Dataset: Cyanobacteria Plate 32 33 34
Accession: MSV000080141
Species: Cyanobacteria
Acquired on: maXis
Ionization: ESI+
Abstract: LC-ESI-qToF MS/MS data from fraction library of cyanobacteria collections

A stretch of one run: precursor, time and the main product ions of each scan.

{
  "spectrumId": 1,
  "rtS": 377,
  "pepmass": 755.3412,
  "mz": [753.341, 755.340, 283.201, 214.143, 180.102, 198.113, 311.196, 194.118, 170.116, 442.290],
  "height": [100, 90, 56, 45, 45, 35, 27, 25, 17, 15]
}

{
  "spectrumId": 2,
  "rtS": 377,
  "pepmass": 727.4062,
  "mz": [727.405, 725.443, 612.362, 613.362, 288.158, 614.375, 234.109, 385.196, 515.301, 724.525],
  "height": [100, 75, 31, 17, 8, 6, 5, 3, 3, 3]
}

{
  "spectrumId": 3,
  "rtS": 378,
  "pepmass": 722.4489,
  "mz": [612.360, 703.462, 613.360, 704.462, 288.159, 297.215, 383.224, 234.110, 194.115, 705.470],
  "height": [100, 57, 33, 25, 19, 17, 15, 15, 14, 14]
}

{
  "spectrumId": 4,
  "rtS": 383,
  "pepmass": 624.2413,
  "mz": [622.030, 497.133, 357.104, 311.100, 212.031, 540.003, 624.240, 475.994, 477.987, 195.003],
  "height": [100, 21, 17, 15, 11, 11, 10, 10, 10, 9]
}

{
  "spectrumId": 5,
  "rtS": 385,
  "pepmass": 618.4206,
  "mz": [618.419, 540.007, 277.213, 515.358, 133.087, 233.190, 121.064, 475.988, 234.197, 311.952],
  "height": [100, 16, 13, 13, 11, 9, 9, 7, 7, 7]
}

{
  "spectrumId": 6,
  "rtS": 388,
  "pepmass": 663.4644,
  "mz": [663.464, 661.442, 128.059, 661.405, 660.519, 642.353],
  "height": [100, 10, 7, 7, 7, 4]
}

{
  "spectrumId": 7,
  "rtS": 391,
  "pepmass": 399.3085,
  "mz": [399.307, 296.294, 271.156, 220.167, 397.296, 248.164, 325.209, 167.131, 194.118, 121.102],
  "height": [100, 14, 13, 11, 9, 8, 7, 6, 5, 5]
}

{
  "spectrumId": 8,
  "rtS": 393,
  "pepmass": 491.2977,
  "mz": [491.298, 489.290, 371.210, 155.031, 488.359, 163.096, 285.132, 259.115],
  "height": [100, 10, 6, 5, 5, 5, 4, 4]
}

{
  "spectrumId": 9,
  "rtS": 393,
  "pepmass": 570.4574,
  "mz": [570.457, 233.189, 471.331, 553.433, 177.111, 121.065, 133.086, 454.305, 165.093, 371.222],
  "height": [100, 32, 25, 22, 22, 21, 21, 14, 14, 13]
}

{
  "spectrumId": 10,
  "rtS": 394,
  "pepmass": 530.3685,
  "mz": [530.369, 427.304, 315.180, 121.064, 233.189, 165.091, 428.309, 133.086, 147.079, 277.216],
  "height": [100, 26, 23, 20, 11, 11, 9, 8, 7, 5]
}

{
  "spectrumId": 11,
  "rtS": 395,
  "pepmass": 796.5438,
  "mz": [796.543, 171.118, 792.594, 451.292],
  "height": [100, 21, 19, 17]
}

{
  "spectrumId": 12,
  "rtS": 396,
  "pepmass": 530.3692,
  "mz": [530.368, 427.305, 121.064, 315.181, 233.190, 428.308, 165.090, 133.084, 277.215, 209.116],
  "height": [100, 29, 18, 17, 9, 9, 9, 8, 6, 6]
}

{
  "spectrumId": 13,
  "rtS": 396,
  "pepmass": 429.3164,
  "mz": [429.317, 411.299, 315.179, 158.058, 165.090, 316.182, 277.216, 146.060, 147.079, 427.302],
  "height": [100, 14, 14, 12, 7, 7, 7, 6, 5, 5]
}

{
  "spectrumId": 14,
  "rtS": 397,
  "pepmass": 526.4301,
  "mz": [509.401, 427.306, 526.428, 233.187, 121.064, 315.179, 133.086, 277.219, 165.091, 149.131],
  "height": [100, 73, 72, 66, 63, 58, 56, 47, 46, 24]
}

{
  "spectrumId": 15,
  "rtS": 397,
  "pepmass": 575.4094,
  "mz": [575.412, 233.192, 147.080, 471.331, 133.084, 359.209, 573.359, 315.196, 165.090, 131.085],
  "height": [100, 8, 5, 5, 5, 5, 4, 4, 3, 3]
}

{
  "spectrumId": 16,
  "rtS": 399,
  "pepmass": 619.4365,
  "mz": [619.439, 289.945, 540.012, 393.973, 163.114, 351.962, 558.014, 309.184, 309.955, 475.993],
  "height": [100, 11, 9, 9, 8, 8, 7, 7, 7, 6]
}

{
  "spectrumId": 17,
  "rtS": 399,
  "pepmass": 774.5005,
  "mz": [196.133, 774.501, 194.118, 214.143, 228.155, 197.135, 186.148, 249.144, 285.181, 215.147],
  "height": [100, 60, 29, 21, 9, 9, 8, 8, 8, 6]
}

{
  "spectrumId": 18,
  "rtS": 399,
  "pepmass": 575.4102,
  "mz": [575.412, 233.192, 121.065, 359.207, 133.085],
  "height": [100, 12, 7, 5, 4]
}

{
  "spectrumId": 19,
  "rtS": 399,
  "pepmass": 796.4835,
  "mz": [796.482, 669.386, 793.355, 458.263, 792.339, 164.101, 600.386, 670.382, 485.151, 438.293],
  "height": [100, 6, 5, 5, 5, 3, 3, 3, 2, 2]
}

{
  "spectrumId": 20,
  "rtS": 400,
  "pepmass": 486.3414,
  "mz": [486.342, 271.153, 383.278, 121.066, 272.158, 165.089, 233.186, 384.286, 133.088, 147.084],
  "height": [100, 93, 65, 35, 28, 16, 15, 14, 11, 9]
}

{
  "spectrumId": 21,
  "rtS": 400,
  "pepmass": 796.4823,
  "mz": [796.482, 792.337, 234.112, 669.378, 793.336, 297.221, 373.206, 670.370, 780.516],
  "height": [100, 11, 7, 6, 4, 3, 3, 3, 3]
}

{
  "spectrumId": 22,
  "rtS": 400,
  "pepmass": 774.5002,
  "mz": [196.133, 774.499, 194.118, 214.144, 197.137, 135.079, 186.147, 581.383, 579.384, 133.088],
  "height": [100, 40, 29, 22, 14, 11, 9, 7, 6, 5]
}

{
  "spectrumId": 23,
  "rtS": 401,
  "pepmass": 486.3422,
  "mz": [271.155, 486.341, 383.279, 121.065, 165.091, 272.160, 233.186, 277.215, 122.066, 149.131],
  "height": [100, 74, 52, 37, 25, 21, 17, 15, 14, 14]
}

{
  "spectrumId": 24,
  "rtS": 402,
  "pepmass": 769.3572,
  "mz": [767.357, 769.358, 228.158, 194.119, 325.212, 212.129, 166.123, 297.216, 456.303, 767.475],
  "height": [100, 77, 56, 44, 33, 21, 20, 18, 14, 14]
}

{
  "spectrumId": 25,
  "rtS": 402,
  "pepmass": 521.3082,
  "mz": [521.308, 519.326, 518.361, 271.113, 349.121],
  "height": [100, 30, 7, 5, 5]
}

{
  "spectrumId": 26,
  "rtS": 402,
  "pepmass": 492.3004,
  "mz": [492.304, 147.045, 490.280, 131.085, 405.260, 379.178, 475.293, 133.084, 489.360, 221.145],
  "height": [100, 46, 16, 12, 11, 9, 9, 9, 9, 9]
}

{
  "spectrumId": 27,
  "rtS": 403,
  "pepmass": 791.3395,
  "mz": [791.341, 789.342, 678.255, 676.257, 679.258, 234.109, 677.261, 352.051, 354.051, 347.196],
  "height": [100, 66, 35, 27, 14, 11, 10, 7, 3, 3]
}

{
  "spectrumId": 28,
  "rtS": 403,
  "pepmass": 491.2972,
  "mz": [491.297, 488.363, 170.050, 147.043, 489.403, 169.048, 379.174, 156.138, 257.106],
  "height": [100, 5, 4, 3, 3, 2, 2, 2, 2]
}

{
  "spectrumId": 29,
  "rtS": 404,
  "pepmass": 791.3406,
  "mz": [791.341, 789.341, 678.256, 676.258, 677.260, 679.259, 234.110, 352.050, 354.049, 680.259],
  "height": [100, 87, 42, 34, 12, 11, 11, 5, 4, 3]
}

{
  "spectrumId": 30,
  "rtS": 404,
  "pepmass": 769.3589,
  "mz": [769.358, 767.359, 228.160, 194.118, 325.214, 297.217, 212.128, 184.133, 166.123, 456.304],
  "height": [100, 90, 45, 35, 35, 29, 26, 18, 13, 10]
}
